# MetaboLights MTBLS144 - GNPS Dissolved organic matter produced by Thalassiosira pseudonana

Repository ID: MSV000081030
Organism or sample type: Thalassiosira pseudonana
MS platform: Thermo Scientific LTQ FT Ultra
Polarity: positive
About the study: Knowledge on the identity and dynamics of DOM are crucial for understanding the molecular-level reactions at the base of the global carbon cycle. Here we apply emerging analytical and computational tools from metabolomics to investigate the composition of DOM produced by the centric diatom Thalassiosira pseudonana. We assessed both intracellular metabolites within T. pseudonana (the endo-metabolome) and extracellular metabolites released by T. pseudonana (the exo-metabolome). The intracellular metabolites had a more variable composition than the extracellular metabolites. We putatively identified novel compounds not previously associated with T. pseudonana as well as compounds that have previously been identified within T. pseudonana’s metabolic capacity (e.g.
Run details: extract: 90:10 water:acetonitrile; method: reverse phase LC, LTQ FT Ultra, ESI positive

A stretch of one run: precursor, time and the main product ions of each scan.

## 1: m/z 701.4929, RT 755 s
Dominant (> 70 %): 683.4883
Major (30–70 %): 657.4475 665.3553 666.3929
Minor (10–30 %): 457.2387 475.2633 574.5557 591.4197 639.4615 654.8354 658.5570 684.3447
Trace (≤ 10 %): 458.3439 474.3234 501.2222 518.4441 532.3442 540.3215 541.3246 573.4352 592.4298 600.4354 617.3240 640.4343 641.4332 655.5359 656.4223 659.4821

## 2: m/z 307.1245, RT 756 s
Dominant (> 70 %): 185.0265 277.0769
Major (30–70 %): 183.0399
Minor (10–30 %): 186.0144 262.0149 263.0680 278.1236
Trace (≤ 10 %): 184.0227 197.0811 275.1396

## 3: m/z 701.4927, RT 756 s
Dominant (> 70 %): 683.4592
Major (30–70 %): 657.5695 665.5092
Minor (10–30 %): 457.3133 475.3571 574.3949 591.4477 639.4025 655.4892 656.6152 658.5633 666.4330 684.5403
Trace (≤ 10 %): 431.2888 458.2849 474.2508 493.3701 532.3264 541.1566 558.3999 573.4670 575.3841 585.3683 592.4525 600.3306 617.5354 654.6996 659.4794

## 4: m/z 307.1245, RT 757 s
Dominant (> 70 %): 185.0700 277.0607
Major (30–70 %): 183.0607
Minor (10–30 %): 262.1088 263.0665 278.0950
Trace (≤ 10 %): 183.9830 186.0500 197.0237 275.1044

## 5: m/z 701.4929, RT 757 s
Dominant (> 70 %): 683.4357
Major (30–70 %): 657.4410 665.4189
Minor (10–30 %): 457.2610 474.3832 518.3665 574.4100 591.5262 592.5432 640.3670 641.6483 648.2476 655.4566 658.4731 666.4860 684.4281
Trace (≤ 10 %): 334.3090 348.2914 419.3068 458.2172 475.5135 532.2655 540.5750 558.4739 600.5684 639.5035 656.4120 659.4195

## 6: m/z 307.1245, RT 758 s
Dominant (> 70 %): 185.0483 277.1383
Major (30–70 %): 183.0363
Minor (10–30 %): 262.0559 263.0722 278.0904
Trace (≤ 10 %): 186.0526 197.0668 275.1102

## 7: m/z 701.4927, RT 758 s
Dominant (> 70 %): 683.4014
Major (30–70 %): 657.4840 665.5754
Minor (10–30 %): 457.4061 458.2950 474.2460 475.3411 573.3495 574.3114 591.3828 617.4575 639.3144 640.5066 641.5361 655.5898 656.4660 658.4203 659.5227 666.4656 684.5235
Trace (≤ 10 %): 419.3696 518.3661 532.3764 556.4318 585.4062 592.3782 665.0524 684.0076

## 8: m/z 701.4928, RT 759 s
Dominant (> 70 %): 683.4299
Major (30–70 %): 657.4472 665.4269
Minor (10–30 %): 457.2568 532.2776 574.4818 591.5421 639.4864 654.6840 655.3458 658.4489 666.4768 684.4771
Trace (≤ 10 %): 419.2363 458.3559 475.4182 477.3209 501.2947 518.3989 541.3376 544.3741 590.9907 592.4745 600.2226 617.5596 641.7175 656.2521 659.4988

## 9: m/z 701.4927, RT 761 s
Dominant (> 70 %): 683.4343
Major (30–70 %): 657.4440 665.4267
Minor (10–30 %): 457.2993 518.3033 591.4158 592.5162 639.5480 641.4074 654.8181 656.3909 658.4194 666.3901 684.4433
Trace (≤ 10 %): 365.1228 475.3057 501.2531 532.4559 546.3854 573.2855 573.8616 574.4930 575.5224 600.2278 640.4883 653.9412 655.6680 659.3986

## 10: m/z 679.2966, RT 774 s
Dominant (> 70 %): 524.1961
Minor (10–30 %): 506.1272 629.0699
Trace (≤ 10 %): 523.6481 525.1906 631.0981 647.0549

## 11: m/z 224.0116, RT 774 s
Dominant (> 70 %): 182.9339
Major (30–70 %): 163.0874
Minor (10–30 %): 159.1131 177.0571 181.9385 187.0869
Trace (≤ 10 %): 149.0990 164.1839 195.0939

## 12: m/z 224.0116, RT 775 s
Dominant (> 70 %): 182.8948
Major (30–70 %): 163.0665
Minor (10–30 %): 159.1673 181.9803 187.0434
Trace (≤ 10 %): 164.1779

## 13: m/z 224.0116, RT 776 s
Dominant (> 70 %): 182.8843
Minor (10–30 %): 163.0610 182.0109
Trace (≤ 10 %): 159.0945 177.0709 187.0659 200.9085

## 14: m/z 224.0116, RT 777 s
Dominant (> 70 %): 182.9498
Minor (10–30 %): 163.1200 181.9301
Trace (≤ 10 %): 148.9501 177.0255

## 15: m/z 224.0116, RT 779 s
Dominant (> 70 %): 182.9323
Minor (10–30 %): 163.1348 182.0699
Trace (≤ 10 %): 177.2017 187.0115

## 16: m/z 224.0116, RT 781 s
Dominant (> 70 %): 182.9485
Minor (10–30 %): 163.1134 181.9427 187.1938
Trace (≤ 10 %): 147.1119 165.1210 177.0318

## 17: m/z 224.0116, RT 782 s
Dominant (> 70 %): 182.9382
Minor (10–30 %): 181.9212 187.1313
Trace (≤ 10 %): 147.0615 163.1761

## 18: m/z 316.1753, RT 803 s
Dominant (> 70 %): 280.9833
Major (30–70 %): 183.0455
Minor (10–30 %): 263.0733 280.2906

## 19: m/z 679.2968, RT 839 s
Dominant (> 70 %): 647.1044
Major (30–70 %): 524.1125
Minor (10–30 %): 492.0430 506.1541 629.0653 648.0852
Trace (≤ 10 %): 474.2575 525.1703 631.1331

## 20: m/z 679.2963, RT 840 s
Dominant (> 70 %): 647.1565
Major (30–70 %): 524.1231
Minor (10–30 %): 492.1554 506.0497 629.0164 648.1260
Trace (≤ 10 %): 474.2404 525.0560 631.0362

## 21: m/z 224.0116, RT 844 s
Dominant (> 70 %): 182.8691
Minor (10–30 %): 163.1881 182.0468
Trace (≤ 10 %): 177.1132

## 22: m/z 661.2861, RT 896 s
Dominant (> 70 %): 389.1244
Minor (10–30 %): 339.1063 373.0973
Trace (≤ 10 %): 371.0561 617.0995

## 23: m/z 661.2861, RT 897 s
Dominant (> 70 %): 389.1013
Minor (10–30 %): 339.2003 373.0706
Trace (≤ 10 %): 371.0746 617.0653

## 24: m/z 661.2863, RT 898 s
Dominant (> 70 %): 389.0752
Major (30–70 %): 373.1416
Minor (10–30 %): 339.0140 371.0782 617.2203

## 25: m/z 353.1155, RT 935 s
Dominant (> 70 %): 311.9572
Minor (10–30 %): 307.0873 310.9542
Trace (≤ 10 %): 255.0768 305.0282 310.0553 313.0016 316.0504 317.2547

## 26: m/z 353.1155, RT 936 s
Dominant (> 70 %): 311.9182
Minor (10–30 %): 307.0701 310.9438
Trace (≤ 10 %): 225.2556 255.1613 271.1039 292.9933 305.9821 309.0779 312.9460 317.1842 320.7628

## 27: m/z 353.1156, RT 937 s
Dominant (> 70 %): 311.8845
Major (30–70 %): 310.8998
Minor (10–30 %): 307.0451
Trace (≤ 10 %): 254.9493 279.2353 305.1731 308.9872 317.3345

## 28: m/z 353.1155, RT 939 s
Dominant (> 70 %): 311.9614
Minor (10–30 %): 310.9146 317.1113
Trace (≤ 10 %): 255.1191 289.2271 293.0403 298.1170 306.6895 308.2541 308.9625 309.9857 313.0514 322.6910

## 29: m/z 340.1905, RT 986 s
Dominant (> 70 %): 112.0844 135.0409 246.1630
Minor (10–30 %): 206.0590 293.0251 298.0765 298.8721
Trace (≤ 10 %): 107.0473 187.0939 281.1756

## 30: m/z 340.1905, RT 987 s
Dominant (> 70 %): 112.0365 135.0827 246.0712
Minor (10–30 %): 187.1572 206.0892 298.0078 298.8095
Trace (≤ 10 %): 293.0302

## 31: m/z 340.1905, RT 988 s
Dominant (> 70 %): 112.0543 135.1149 246.1244
Minor (10–30 %): 206.1051
Trace (≤ 10 %): 107.1088 187.0556 281.1706 293.1227 298.0487 298.9049

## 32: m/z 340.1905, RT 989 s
Dominant (> 70 %): 112.0647 135.1012 246.1071
Minor (10–30 %): 206.1280
Trace (≤ 10 %): 107.0975 187.1193 204.1819 298.1414

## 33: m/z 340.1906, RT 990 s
Dominant (> 70 %): 112.0677 135.0544 246.0706
Minor (10–30 %): 206.1256
Trace (≤ 10 %): 107.0156 187.0579 298.0044

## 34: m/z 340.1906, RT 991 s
Dominant (> 70 %): 112.0340 135.1010 246.0887
Minor (10–30 %): 206.0976
Trace (≤ 10 %): 107.0925 298.1625

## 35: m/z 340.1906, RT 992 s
Dominant (> 70 %): 112.0314 135.0640 246.0816
Major (30–70 %): 206.1453
Trace (≤ 10 %): 107.0913 187.0907

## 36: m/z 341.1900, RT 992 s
Dominant (> 70 %): 112.0424 135.0745 246.1146
Minor (10–30 %): 206.1075 247.1657
Trace (≤ 10 %): 107.0548 113.0720 136.0499 187.1570 298.1428

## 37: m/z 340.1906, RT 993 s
Dominant (> 70 %): 112.0510 135.0565 246.1397
Minor (10–30 %): 206.0987
Trace (≤ 10 %): 107.0886 187.1545 298.1151

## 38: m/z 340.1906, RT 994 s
Dominant (> 70 %): 112.0487 135.0134 246.1408
Minor (10–30 %): 206.0294
Trace (≤ 10 %): 107.0558 187.0775 298.1276

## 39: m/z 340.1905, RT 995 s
Dominant (> 70 %): 112.0386 135.0619 246.1059
Minor (10–30 %): 206.1283
Trace (≤ 10 %): 107.0799 187.0903 281.2317 298.0573

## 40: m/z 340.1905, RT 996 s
Dominant (> 70 %): 112.0581 246.0953
Major (30–70 %): 135.0962
Minor (10–30 %): 206.1147
Trace (≤ 10 %): 107.0658 187.0885 281.1198 293.0139 298.0251 298.9212

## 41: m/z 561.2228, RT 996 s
Dominant (> 70 %): 299.0836 317.0728 451.1134 469.1598
Major (30–70 %): 199.1350 271.0971 487.0991 497.2257 515.1373 525.1602
Minor (10–30 %): 165.0369 166.0898 209.1435 227.1302 243.0399 257.0778 270.1529 288.0647 316.1205 318.1107 335.1474 363.1529 441.1943 449.1329 452.1609 470.1841 488.0788 526.0900

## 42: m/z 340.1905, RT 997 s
Dominant (> 70 %): 112.0384 246.0538
Major (30–70 %): 135.0798
Minor (10–30 %): 206.1484 293.0010 298.0063 298.8221
Trace (≤ 10 %): 107.0476 187.1436 247.1555 294.1150

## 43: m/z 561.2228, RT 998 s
Dominant (> 70 %): 299.1003 317.0699 451.1561 469.1136 487.1227
Major (30–70 %): 199.0671 449.1180 515.1522 525.1204
Minor (10–30 %): 165.0968 166.0392 227.0681 243.1286 257.1547 270.0709 271.0965 288.1738 316.0178 335.0541 363.0744 403.1764 441.1670 452.1581 470.2492 488.1666 497.1482 516.1728 526.1528

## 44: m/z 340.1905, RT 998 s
Dominant (> 70 %): 112.0683 246.0674
Major (30–70 %): 135.0858 293.0149
Minor (10–30 %): 206.0955 293.9297 298.8599
Trace (≤ 10 %): 187.0968 281.1737 298.0691

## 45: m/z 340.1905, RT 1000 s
Dominant (> 70 %): 112.0823 292.9440
Major (30–70 %): 135.0449 246.1372 298.9407
Minor (10–30 %): 206.0658 294.0259 297.8264
Trace (≤ 10 %): 281.2585

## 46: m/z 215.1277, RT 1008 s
Dominant (> 70 %): 111.0735 129.0331
Minor (10–30 %): 101.0856 146.9808 179.0760
Trace (≤ 10 %): 83.0842 151.0727 172.9248

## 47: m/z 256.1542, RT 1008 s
Dominant (> 70 %): 214.9105 229.1717
Major (30–70 %): 193.9909 213.8765
Minor (10–30 %): 175.1402 184.9984 185.9930 187.1081 195.0419 200.7667 208.9815 210.9309 212.1180 213.0212 215.8634 219.1350 220.0948 221.2036 225.2853 226.1549 227.2391 228.1192
Trace (≤ 10 %): 129.1717 163.0564 197.1707 199.0965 202.1430 210.0040

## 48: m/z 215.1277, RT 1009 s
Dominant (> 70 %): 111.0434 129.0355
Minor (10–30 %): 101.0818 146.9679 179.1157
Trace (≤ 10 %): 83.0837 172.9163

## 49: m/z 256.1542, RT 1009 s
Dominant (> 70 %): 214.9174
Major (30–70 %): 194.0847 199.1688 213.9511 229.2085
Minor (10–30 %): 130.0887 134.9371 171.0713 175.2259 177.0506 179.1634 185.2035 191.0452 195.0558 210.1051 211.1387 213.0755 226.1228
Trace (≤ 10 %): 123.1455 148.0610 163.1191 168.9696 212.1884 221.0054 222.9985 225.2703 227.2460 228.0965

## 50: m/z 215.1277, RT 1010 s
Dominant (> 70 %): 111.0631 129.0274
Minor (10–30 %): 101.1149 146.9902 179.0759
Trace (≤ 10 %): 172.9402

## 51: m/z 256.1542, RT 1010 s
Dominant (> 70 %): 214.1036 215.0589
Major (30–70 %): 194.1087 219.2255 229.2253
Minor (10–30 %): 171.0525 174.9711 195.1278 197.0974 199.1114 201.2101 210.8274 213.0050 220.2605 228.0451
Trace (≤ 10 %): 157.0438 159.0995 167.1689 181.0783 185.0136 205.0318 209.1217 209.8747 216.0411 222.1772 225.0979 227.2860 231.9318
